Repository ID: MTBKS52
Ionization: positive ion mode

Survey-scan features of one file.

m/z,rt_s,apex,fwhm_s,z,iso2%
493.134,333,1.6e2,6,1,-
719.222,333,9.1e1,3,-,-
111.019,341,5.4e1,49,-,-
451.145,342,5.6e1,3,-,-
515.247,343,5.5e1,4,-,-
689.207,344,1.5e2,4,1,-
673.078,345,9.0e1,3,1,-
579.130,345,2.9e3,4,1,9
601.117,345,7.8e1,4,-,-
1157.267,345,7.4e1,3,1,-
611.121,345,6.3e1,3,-,-
578.128,346,9.7e1,4,-,-
582.137,346,6.2e1,4,-,-
549.124,348,7.4e2,5,1,8
549.121,348,6.8e2,4,1,9
411.042,348,5.0e1,4,-,-
745.199,351,1.8e2,4,1,-
805.225,351,7.5e1,3,-,-
775.208,355,9.4e2,4,1,14
727.191,355,9.0e1,3,-,-
797.187,355,6.3e1,3,-,-
237.958,356,5.8e1,5,1,-
329.983,356,8.2e1,3,1,-
139.039,356,6.4e1,5,-,-
745.200,360,2.8e2,4,1,16
805.222,360,8.5e1,3,1,-
805.210,361,6.0e1,4,-,-
775.209,365,9.6e2,5,1,-
727.187,365,1.0e2,4,-,-
797.197,365,5.0e1,5,1,-
141.962,371,5.2e1,23,-,-
128.953,374,6.3e1,132,-,-
113.965,383,7.8e1,99,1,-
158.963,386,1.4e2,484,1,-
111.019,386,6.9e1,53,-,-
130.968,392,8.4e1,109,-,-
186.960,406,5.6e1,36,-,-
113.965,409,7.2e1,44,-,-
186.959,425,5.4e1,10,-,-
331.083,427,1.5e2,7,-,-
331.079,427,1.6e2,5,-,-
527.160,429,6.4e1,6,1,-
364.133,431,9.8e1,7,1,-
266.065,431,6.0e1,7,-,-
275.200,432,2.8e2,7,1,-
351.214,432,2.5e2,6,-,-
293.213,432,1.8e2,6,-,-
195.139,432,8.2e1,5,-,-
128.953,433,6.0e1,52,-,-
130.968,439,7.3e1,78,-,-
113.965,440,7.0e1,186,-,-
186.959,443,6.0e1,15,-,-
128.954,445,5.2e1,6,-,-
714.402,457,7.0e1,5,-,-
385.166,457,5.9e1,6,-,-
353.230,458,2.3e2,4,-,-
295.229,458,1.3e2,8,-,-
277.219,458,1.1e2,7,-,-
715.406,458,6.0e1,3,1,25
307.087,458,5.9e1,7,1,-
266.062,458,5.0e1,8,-,-
195.139,458,1.1e2,6,1,-
366.150,458,5.2e1,6,1,-
186.959,464,5.3e1,15,1,-
141.961,466,6.1e1,51,-,-
128.950,466,6.1e1,5,-,-
130.969,482,6.6e1,10,-,-
141.960,482,5.7e1,20,-,-
113.963,493,6.3e1,4,-,-
186.957,497,5.1e1,7,-,-
141.961,500,5.2e1,21,-,-
130.968,514,6.6e1,41,-,-
186.959,517,5.1e1,18,-,-
141.963,530,5.2e1,12,-,-
128.953,530,6.0e1,68,-,-
130.968,533,5.9e1,53,-,-
141.961,537,5.5e1,13,-,-
410.163,546,5.1e1,5,-,-
409.162,550,2.3e2,10,1,-
105.071,550,8.2e1,9,1,-
474.245,550,5.1e1,11,-,-
387.179,551,5.0e2,10,1,-
432.238,551,2.0e2,11,1,-
418.222,551,1.2e2,12,1,-
141.960,556,5.0e1,20,-,-
186.960,566,5.3e1,22,-,-
130.966,578,5.5e1,9,-,-
141.962,580,5.0e1,8,-,-
128.953,583,5.0e1,64,-,-
186.960,585,5.2e1,18,-,-
158.965,597,8.7e1,5,-,-
141.964,600,5.6e1,9,-,-
158.963,611,9.7e1,64,-,-
141.964,614,5.5e1,5,-,-
141.962,618,5.2e1,5,-,-
730.286,621,6.3e1,12,1,-
497.313,621,8.4e1,11,-,-
694.405,621,7.9e1,7,1,-
367.151,621,5.2e1,5,-,-
353.270,622,2.2e2,10,1,5
